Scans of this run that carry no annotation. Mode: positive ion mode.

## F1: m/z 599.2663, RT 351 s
| m/z | rel. int. |
|---|---|
| 599.265 | 62 |
| 313.124 | 122 |
| 312.131 | 152 |
| 311.128 | 999 |
| 142.940 | 179 |

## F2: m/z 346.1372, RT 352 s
| m/z | rel. int. |
|---|---|
| 341.128 | 107 |
| 323.118 | 50 |
| 305.111 | 67 |
| 190.954 | 162 |
| 172.943 | 272 |
| 156.929 | 42 |
| 154.933 | 588 |
| 136.923 | 999 |

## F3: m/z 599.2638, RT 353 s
| m/z | rel. int. |
|---|---|
| 599.263 | 65 |
| 329.139 | 41 |
| 313.126 | 96 |
| 312.131 | 192 |
| 311.128 | 999 |
| 142.939 | 190 |

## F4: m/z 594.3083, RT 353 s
| m/z | rel. int. |
|---|---|
| 544.827 | 72 |
| 544.322 | 204 |
| 312.129 | 106 |
| 311.127 | 999 |
| 142.940 | 128 |

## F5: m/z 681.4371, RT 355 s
| m/z | rel. int. |
|---|---|
| 433.292 | 103 |
| 417.289 | 40 |
| 416.286 | 281 |
| 415.283 | 999 |
| 413.267 | 49 |
| 293.221 | 187 |

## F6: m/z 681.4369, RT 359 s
| m/z | rel. int. |
|---|---|
| 433.292 | 95 |
| 417.289 | 50 |
| 416.286 | 281 |
| 415.283 | 999 |
| 414.273 | 47 |
| 413.267 | 148 |

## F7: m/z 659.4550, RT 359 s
| m/z | rel. int. |
|---|---|
| 358.283 | 225 |
| 357.279 | 999 |
| 355.264 | 96 |
| 339.270 | 84 |
| 337.254 | 58 |
| 221.154 | 44 |
| 215.181 | 41 |

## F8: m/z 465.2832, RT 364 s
| m/z | rel. int. |
|---|---|
| 465.283 | 999 |
| 463.269 | 129 |
| 446.114 | 42 |
| 421.226 | 21 |
| 420.219 | 58 |
| 419.212 | 96 |
| 398.317 | 31 |
| 397.308 | 41 |
| 362.055 | 32 |
| 360.043 | 32 |
| 344.042 | 28 |
| 311.129 | 22 |
| 300.260 | 25 |
| 299.257 | 35 |
| 241.199 | 29 |
| 155.069 | 22 |
| 95.087 | 26 |

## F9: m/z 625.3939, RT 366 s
| m/z | rel. int. |
|---|---|
| 625.392 | 564 |
| 623.032 | 247 |
| 622.029 | 999 |
| 558.017 | 43 |
| 540.005 | 125 |
| 477.989 | 49 |

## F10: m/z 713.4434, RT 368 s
| m/z | rel. int. |
|---|---|
| 713.444 | 999 |
| 133.087 | 9 |

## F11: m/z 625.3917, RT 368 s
| m/z | rel. int. |
|---|---|
| 625.392 | 999 |
| 623.031 | 190 |
| 622.029 | 785 |
| 540.006 | 92 |
| 477.988 | 41 |

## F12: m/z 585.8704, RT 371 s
| m/z | rel. int. |
|---|---|
| 583.308 | 165 |
| 570.318 | 99 |
| 569.314 | 356 |
| 544.323 | 55 |
| 539.283 | 161 |
| 526.292 | 104 |
| 525.289 | 347 |
| 495.257 | 86 |
| 482.265 | 59 |
| 481.262 | 280 |
| 451.233 | 66 |
| 438.240 | 57 |
| 437.237 | 239 |
| 393.210 | 171 |
| 349.183 | 98 |
| 259.207 | 121 |
| 221.140 | 152 |
| 210.118 | 57 |
| 191.108 | 120 |
| 188.105 | 113 |
| 177.114 | 533 |
| 175.100 | 64 |
| 173.097 | 91 |
| 166.091 | 225 |
| 155.100 | 86 |
| 147.081 | 177 |
| 146.096 | 61 |
| 144.078 | 264 |
| 134.091 | 68 |
| 133.087 | 999 |
| 131.071 | 64 |
| 124.082 | 109 |
| 102.069 | 99 |
| 89.061 | 588 |
| 87.046 | 99 |

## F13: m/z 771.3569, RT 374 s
| m/z | rel. int. |
|---|---|
| 771.357 | 999 |
| 691.461 | 7 |
| 672.426 | 12 |
| 671.425 | 62 |
| 670.422 | 46 |
| 669.419 | 32 |
| 651.406 | 6 |
| 277.217 | 14 |
| 233.192 | 10 |
| 177.113 | 10 |
| 165.092 | 6 |
| 133.087 | 20 |
| 89.061 | 8 |

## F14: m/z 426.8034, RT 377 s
| m/z | rel. int. |
|---|---|
| 399.216 | 113 |
| 373.236 | 43 |
| 347.193 | 44 |
| 346.191 | 296 |
| 330.182 | 44 |
| 329.183 | 190 |
| 328.181 | 999 |
| 320.212 | 133 |
| 314.162 | 42 |
| 311.172 | 156 |
| 310.169 | 700 |
| 303.204 | 113 |
| 302.201 | 830 |
| 285.195 | 142 |
| 284.191 | 903 |
| 282.177 | 45 |
| 277.169 | 53 |
| 272.224 | 113 |
| 267.185 | 100 |
| 266.180 | 588 |
| 261.175 | 66 |
| 259.159 | 227 |
| 241.149 | 197 |
| 239.134 | 44 |
| 223.137 | 124 |
| 183.174 | 59 |
| 90.057 | 471 |

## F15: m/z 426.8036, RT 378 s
| m/z | rel. int. |
|---|---|
| 399.219 | 142 |
| 346.192 | 218 |
| 329.186 | 201 |
| 328.181 | 999 |
| 320.213 | 147 |
| 311.174 | 130 |
| 310.170 | 651 |
| 303.204 | 123 |
| 302.202 | 749 |
| 285.197 | 143 |
| 284.190 | 884 |
| 282.175 | 48 |
| 272.224 | 108 |
| 267.183 | 94 |
| 266.180 | 607 |
| 261.173 | 91 |
| 259.158 | 223 |
| 254.212 | 42 |
| 243.165 | 44 |
| 241.149 | 171 |
| 239.134 | 51 |
| 223.137 | 98 |
| 196.207 | 46 |
| 90.056 | 420 |

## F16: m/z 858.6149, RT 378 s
| m/z | rel. int. |
|---|---|
| 758.473 | 108 |
| 757.470 | 42 |
| 317.190 | 159 |
| 316.187 | 999 |

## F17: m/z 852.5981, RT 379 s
| m/z | rel. int. |
|---|---|
| 759.475 | 68 |
| 758.473 | 415 |
| 757.471 | 999 |
| 753.517 | 57 |
| 752.515 | 128 |
| 582.388 | 163 |
| 581.383 | 460 |
| 328.180 | 105 |
| 316.187 | 577 |
| 311.127 | 157 |
| 310.171 | 54 |

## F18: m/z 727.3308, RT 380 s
| m/z | rel. int. |
|---|---|
| 727.331 | 999 |
| 628.398 | 9 |
| 627.399 | 30 |
| 626.397 | 24 |
| 625.392 | 17 |
| 607.380 | 6 |
| 455.286 | 5 |
| 455.216 | 6 |
| 454.287 | 11 |
| 453.307 | 5 |
| 314.279 | 13 |
| 313.274 | 55 |
| 294.204 | 16 |
| 277.218 | 17 |
| 233.190 | 10 |
| 214.156 | 6 |
| 177.112 | 6 |
| 133.087 | 13 |

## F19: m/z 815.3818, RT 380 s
| m/z | rel. int. |
|---|---|
| 815.383 | 999 |
| 735.486 | 9 |
| 716.449 | 15 |
| 715.449 | 66 |
| 714.447 | 69 |
| 713.445 | 38 |
| 542.323 | 15 |
| 483.250 | 13 |
| 316.190 | 6 |
| 278.220 | 5 |
| 277.217 | 14 |
| 233.190 | 12 |
| 177.114 | 10 |
| 133.086 | 19 |
| 89.062 | 8 |

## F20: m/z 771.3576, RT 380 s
| m/z | rel. int. |
|---|---|
| 771.356 | 999 |
| 672.432 | 8 |
| 671.425 | 42 |
| 670.421 | 35 |
| 669.415 | 22 |
| 501.311 | 6 |
| 393.240 | 9 |
| 314.282 | 7 |
| 313.276 | 26 |
| 277.216 | 14 |
| 177.114 | 5 |
| 133.087 | 15 |
| 89.062 | 7 |

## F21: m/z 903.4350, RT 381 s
| m/z | rel. int. |
|---|---|
| 903.434 | 999 |
| 823.538 | 8 |
| 805.501 | 7 |
| 804.509 | 24 |
| 803.504 | 89 |
| 802.499 | 158 |
| 801.495 | 38 |
| 610.389 | 6 |
| 609.381 | 18 |
| 316.186 | 24 |
| 277.218 | 27 |
| 233.191 | 13 |
| 177.112 | 11 |
| 133.088 | 28 |
| 131.073 | 8 |

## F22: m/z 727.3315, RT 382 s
| m/z | rel. int. |
|---|---|
| 727.330 | 999 |
| 724.372 | 7 |
| 676.907 | 13 |
| 676.398 | 23 |
| 665.334 | 6 |
| 661.332 | 6 |
| 656.407 | 6 |
| 647.434 | 7 |
| 628.405 | 6 |
| 627.394 | 16 |
| 626.396 | 11 |
| 625.392 | 16 |
| 610.395 | 5 |
| 609.375 | 7 |
| 459.342 | 6 |
| 455.289 | 11 |
| 454.292 | 41 |
| 437.289 | 5 |
| 436.281 | 26 |
| 393.239 | 7 |
| 321.246 | 10 |
| 316.184 | 13 |
| 314.280 | 30 |
| 313.274 | 86 |
| 294.201 | 7 |
| 277.217 | 14 |
| 233.190 | 19 |
| 221.138 | 5 |
| 177.113 | 11 |
| 165.092 | 9 |
| 147.083 | 6 |
| 142.026 | 5 |
| 133.088 | 8 |
| 89.063 | 5 |

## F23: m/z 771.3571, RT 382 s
| m/z | rel. int. |
|---|---|
| 771.356 | 999 |
| 769.433 | 6 |
| 768.417 | 5 |
| 700.428 | 6 |
| 691.468 | 6 |
| 672.430 | 9 |
| 671.424 | 26 |
| 670.423 | 20 |
| 669.420 | 17 |
| 651.408 | 7 |
| 499.275 | 7 |
| 498.259 | 29 |
| 437.205 | 9 |
| 316.184 | 6 |
| 313.274 | 9 |
| 278.223 | 6 |
| 277.216 | 11 |
| 233.193 | 12 |
| 177.113 | 12 |
| 133.088 | 18 |
| 121.065 | 5 |

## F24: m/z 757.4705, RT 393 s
| m/z | rel. int. |
|---|---|
| 757.471 | 999 |
| 754.520 | 7 |
| 133.087 | 8 |

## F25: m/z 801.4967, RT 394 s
| m/z | rel. int. |
|---|---|
| 801.497 | 999 |
| 798.548 | 8 |
| 431.249 | 5 |
| 278.220 | 5 |
| 277.217 | 7 |
| 133.087 | 9 |

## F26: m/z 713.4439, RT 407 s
| m/z | rel. int. |
|---|---|
| 713.444 | 999 |
| 177.112 | 7 |
| 89.061 | 5 |

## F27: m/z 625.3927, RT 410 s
| m/z | rel. int. |
|---|---|
| 625.392 | 807 |
| 623.032 | 266 |
| 622.029 | 999 |
| 558.018 | 40 |
| 540.007 | 117 |
| 477.988 | 42 |

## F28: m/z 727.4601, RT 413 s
| m/z | rel. int. |
|---|---|
| 727.460 | 999 |
| 725.434 | 7 |
| 724.516 | 5 |
| 724.424 | 5 |
| 133.088 | 6 |

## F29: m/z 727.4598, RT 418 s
| m/z | rel. int. |
|---|---|
| 727.460 | 999 |
| 725.438 | 6 |

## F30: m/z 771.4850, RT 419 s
| m/z | rel. int. |
|---|---|
| 771.486 | 999 |
| 768.530 | 5 |
| 398.274 | 24 |
| 397.272 | 79 |
| 177.115 | 6 |

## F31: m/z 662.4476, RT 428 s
| m/z | rel. int. |
|---|---|
| 662.443 | 724 |
| 645.418 | 61 |
| 339.285 | 93 |
| 321.243 | 78 |
| 303.236 | 55 |
| 278.218 | 127 |
| 277.217 | 655 |
| 263.154 | 73 |
| 259.201 | 42 |
| 234.196 | 141 |
| 233.192 | 591 |
| 219.125 | 216 |
| 209.120 | 65 |
| 177.111 | 68 |
| 175.100 | 49 |
| 165.091 | 159 |
| 163.113 | 45 |
| 149.099 | 66 |
| 147.084 | 145 |
| 133.086 | 140 |
| 131.072 | 121 |
| 121.066 | 184 |
| 89.061 | 52 |
| 88.049 | 57 |
| 87.046 | 999 |

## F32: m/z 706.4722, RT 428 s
| m/z | rel. int. |
|---|---|
| 706.472 | 999 |
| 691.476 | 100 |
| 644.002 | 228 |
| 345.238 | 259 |
| 278.221 | 373 |
| 277.217 | 848 |
| 271.154 | 114 |
| 234.193 | 148 |
| 233.191 | 438 |
| 219.121 | 124 |
| 177.115 | 152 |
| 175.097 | 226 |
| 165.093 | 187 |
| 147.080 | 198 |
| 133.086 | 345 |
| 121.065 | 300 |
| 89.063 | 156 |
| 87.046 | 867 |

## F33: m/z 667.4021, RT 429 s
| m/z | rel. int. |
|---|---|
| 667.403 | 999 |
| 665.475 | 12 |
| 664.442 | 16 |
| 345.237 | 10 |
| 340.290 | 5 |
| 339.296 | 15 |
| 278.223 | 8 |
| 277.214 | 14 |
| 233.189 | 10 |
| 133.088 | 15 |
| 121.067 | 5 |
| 89.062 | 5 |
| 87.044 | 9 |

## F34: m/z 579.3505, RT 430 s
| m/z | rel. int. |
|---|---|
| 579.350 | 999 |
| 577.353 | 5 |
| 576.402 | 8 |
| 278.219 | 5 |
| 277.216 | 9 |

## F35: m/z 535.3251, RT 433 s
| m/z | rel. int. |
|---|---|
| 535.324 | 999 |
| 343.227 | 8 |
| 329.163 | 5 |
| 285.134 | 7 |
| 271.157 | 6 |
| 184.073 | 14 |
| 169.051 | 9 |
| 165.092 | 9 |
| 133.086 | 8 |

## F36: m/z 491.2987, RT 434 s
| m/z | rel. int. |
|---|---|
| 491.298 | 999 |
| 475.307 | 46 |
| 474.304 | 136 |
| 379.174 | 13 |
| 355.212 | 6 |
| 343.218 | 10 |
| 257.103 | 8 |
| 233.193 | 6 |
| 198.089 | 9 |
| 194.031 | 15 |
| 169.049 | 15 |
| 153.056 | 7 |
| 121.067 | 7 |

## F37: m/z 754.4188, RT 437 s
| m/z | rel. int. |
|---|---|
| 754.415 | 999 |
| 752.468 | 23 |
| 751.472 | 80 |
| 750.470 | 18 |
| 277.222 | 23 |
| 233.189 | 18 |

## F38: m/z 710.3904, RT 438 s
| m/z | rel. int. |
|---|---|
| 710.390 | 999 |
| 708.458 | 20 |
| 707.447 | 49 |
| 691.465 | 8 |
| 652.411 | 11 |
| 651.411 | 21 |
| 448.128 | 13 |
| 430.124 | 10 |
| 277.215 | 16 |
| 235.131 | 8 |
| 233.187 | 10 |
| 219.090 | 8 |
| 165.095 | 8 |
| 133.086 | 15 |
| 121.068 | 9 |
| 89.064 | 8 |

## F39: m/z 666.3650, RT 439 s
| m/z | rel. int. |
|---|---|
| 666.365 | 999 |
| 664.424 | 11 |
| 663.427 | 52 |
| 607.387 | 26 |
| 538.336 | 7 |
| 277.219 | 15 |
| 234.193 | 10 |
| 177.110 | 7 |
| 165.091 | 6 |
| 133.089 | 8 |
| 132.029 | 8 |
| 89.063 | 14 |

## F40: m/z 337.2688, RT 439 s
| m/z | rel. int. |
|---|---|
| 337.269 | 999 |
| 278.281 | 39 |
| 225.145 | 79 |
| 133.088 | 40 |
| 127.034 | 47 |
| 121.063 | 41 |
| 114.025 | 63 |
| 113.019 | 300 |
| 91.056 | 45 |
| 86.007 | 44 |

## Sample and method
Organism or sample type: Homo sapiens
MS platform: maXis
Preparation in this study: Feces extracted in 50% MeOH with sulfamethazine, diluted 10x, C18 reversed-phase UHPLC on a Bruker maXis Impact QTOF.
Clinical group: HIV infection with opioid and methamphetamine addiction
Extract: 50% methanol
Method: C18 RP-UHPLC, Bruker maXis Impact
Material: feces
Treatment: with buffer
Data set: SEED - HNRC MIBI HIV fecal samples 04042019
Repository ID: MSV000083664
